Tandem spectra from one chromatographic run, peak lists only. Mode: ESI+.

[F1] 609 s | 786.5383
181.0831:3
184.0728:38
185.0776:2
190.9047:2
253.1104:3
255.1168:3
284.8154:6
306.2731:2
587.5608:2
603.5322:7
605.5518:4
621.4178:3
786.5392:100

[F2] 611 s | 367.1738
123.0407:11
209.0812:11
284.2958:100
285.3002:51
365.1872:15

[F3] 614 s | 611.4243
123.0413:6
163.0741:6
173.1540:4
184.8883:5
217.1003:5
283.2601:9
284.8128:8
355.0746:5
609.3190:6
609.4294:4
611.4256:100

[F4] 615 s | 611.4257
177.0914:5
184.8872:7
255.2374:7
277.1033:6
283.2646:13
303.0735:5
355.0725:9
609.3389:9
609.4035:7
611.4232:100

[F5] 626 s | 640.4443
80.9500:6
123.0805:7
283.2675:17
284.2696:7
284.8120:6
311.2960:10
637.3975:5
638.6077:5
640.4428:100

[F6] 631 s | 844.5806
184.0778:4
506.3431:4
563.3828:3
844.5803:100

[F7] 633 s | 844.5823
157.0998:2
157.1219:3
209.0793:2
561.3638:2
563.3765:2
679.4602:3
783.2073:4
844.5828:100

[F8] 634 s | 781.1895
149.0468:6
184.0721:5
223.0670:8
225.0446:10
281.0496:8
287.0061:7
297.0803:5
299.0655:5
300.0640:11
301.0590:9
341.0195:8
355.0703:14
356.0717:22
357.0682:23
358.0675:7
359.0253:9
360.0266:8
361.0269:11
371.1053:5
373.0921:5
429.0912:5
781.1890:100

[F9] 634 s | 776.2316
149.0439:11
167.0545:12
223.0631:46
267.0016:9
281.0526:10
285.0122:19
299.0627:33
300.0611:17
301.0591:7
341.0200:11
355.0702:100
356.0692:34
357.0698:25
359.0274:27
360.0213:7
371.1029:32
372.1021:9
415.0352:7
429.0893:14
430.0889:13
431.0869:8
445.1221:8

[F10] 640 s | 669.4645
165.9259:5
181.0800:6
237.1105:9
311.2971:13
312.3001:5
329.1666:4
666.6349:6
667.3965:5
669.4664:100

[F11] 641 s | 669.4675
123.0403:6
181.0802:9
211.0962:9
283.2635:7
284.8124:16
311.2933:7
325.1605:5
667.4082:8
669.4662:100

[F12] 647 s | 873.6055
267.1225:3
397.1589:3
873.6011:100

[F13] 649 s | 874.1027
137.0576:4
297.1339:4
447.2984:4
874.1011:100

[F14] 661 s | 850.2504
149.0450:6
223.0639:16
225.0425:6
267.0001:6
281.0515:11
285.0112:14
297.0820:7
299.0623:25
300.0630:6
341.0188:10
355.0705:100
356.0718:32
357.0674:23
359.0288:25
360.0279:8
371.1011:33
372.1020:10
373.0951:8
429.0891:22
430.0894:10
431.0871:7
445.1202:10

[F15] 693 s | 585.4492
123.0409:4
193.0851:3
195.0988:1
209.0770:3
267.1168:2
277.1431:1
295.1163:3
311.1469:2
323.1538:2
357.1550:2
527.2607:2
529.3817:5
530.3834:3
583.3418:2
583.3779:2
583.4464:2
585.4495:100

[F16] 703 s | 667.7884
117.0868:3
123.0417:7
132.9882:4
137.0576:3
215.1463:2
223.0943:4
235.1312:2
269.1348:4
273.1839:2
311.1404:3
311.2936:4
323.1466:3
325.1646:2
329.1647:4
425.2498:2
505.3354:3
665.3262:3
665.4525:4
665.5593:2
667.7866:100

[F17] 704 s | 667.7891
107.9664:2
123.0436:3
125.0224:2
165.0851:2
181.0820:2
197.0806:2
235.1309:2
237.1102:4
264.1265:2
265.1037:3
315.1869:2
323.1466:2
380.2464:2
381.1897:2
447.2886:2
467.3102:2
525.3467:2
621.4102:3
665.3431:2
665.4307:3
665.5466:2
667.7880:100

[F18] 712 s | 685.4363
685.4360:100

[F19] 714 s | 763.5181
59.0618:5
98.0708:5
101.0704:100
102.0736:11
123.0436:9
181.0847:5
193.0809:7
255.1221:5
559.5082:5
761.3513:4
761.4126:9
763.5181:6

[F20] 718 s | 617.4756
123.0447:6
181.0819:5
197.0807:7
209.0806:4
217.1052:11
235.1333:4
287.9520:6
289.9460:5
331.9575:4
371.1703:4
393.9697:6
413.9763:9
415.9728:4
455.9900:6
475.9901:10
477.9905:19
540.0061:56
558.0182:19
559.5174:100
560.5161:46
561.5222:6
615.5692:11

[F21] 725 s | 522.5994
122.0363:3
123.0410:11
177.0505:3
177.0893:5
193.0844:3
217.0878:3
221.1138:3
223.0920:8
235.1315:5
237.1089:4
293.1372:8
295.1601:3
298.3468:4
351.1838:4
519.3177:4
522.5983:100

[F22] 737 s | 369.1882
80.9480:80
135.0794:51
175.0354:54
181.0854:74
183.0644:100
197.0783:52
237.1101:96
367.1937:62

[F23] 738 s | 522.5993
123.0407:6
132.9864:6
165.0884:5
177.0902:4
179.0691:7
209.0822:4
221.1170:5
223.0972:3
235.1276:4
237.1145:8
249.1079:3
267.1224:3
271.1198:3
293.1396:5
295.1174:5
298.3463:4
307.1561:4
323.1366:4
465.2425:4
519.3508:4
520.2782:3
522.5963:100

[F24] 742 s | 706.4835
90.9791:2
165.0907:3
181.0800:3
193.0833:3
253.1101:2
254.8248:2
351.2270:3
357.1889:2
399.2009:4
706.4824:100

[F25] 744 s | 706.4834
117.0909:2
123.0432:2
163.0719:2
186.1220:2
197.0795:3
209.0781:4
221.1132:2
223.0983:3
255.1237:2
261.1431:2
305.1803:2
335.1912:3
341.1654:3
363.1741:2
438.2977:2
467.3017:2
496.3311:3
554.3655:3
703.4642:3
706.4818:100

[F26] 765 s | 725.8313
123.0423:7
137.0554:5
193.0873:4
237.1067:4
255.1225:5
297.1283:4
309.1688:5
329.1566:4
371.2380:4
409.2696:3
685.4393:41
686.4416:18
687.4490:5
723.3890:4
723.4920:4
725.8298:100

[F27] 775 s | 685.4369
137.0552:7
175.0356:5
195.1058:6
209.0769:8
211.0931:5
239.0868:6
267.1231:6
295.1499:9
325.1621:6
341.1529:6
351.1772:6
369.1883:6
381.1826:5
467.2601:6
683.3334:7
683.4521:7
685.4372:100

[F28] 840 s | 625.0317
393.9696:2
455.9890:2
475.9951:2
477.9899:4
540.0054:11
558.0162:3
622.0286:100
623.0319:18

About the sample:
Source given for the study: food metagenome
Mass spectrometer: maXis
Study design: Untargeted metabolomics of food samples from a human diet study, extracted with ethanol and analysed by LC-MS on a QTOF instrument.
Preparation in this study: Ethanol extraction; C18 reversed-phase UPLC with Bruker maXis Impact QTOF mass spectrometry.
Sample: material: food; method: C18 RP-UPLC, Bruker maXis Impact QTOF; extract: ethanol
Dataset: ONR - Human Diet - QTOF
Accession: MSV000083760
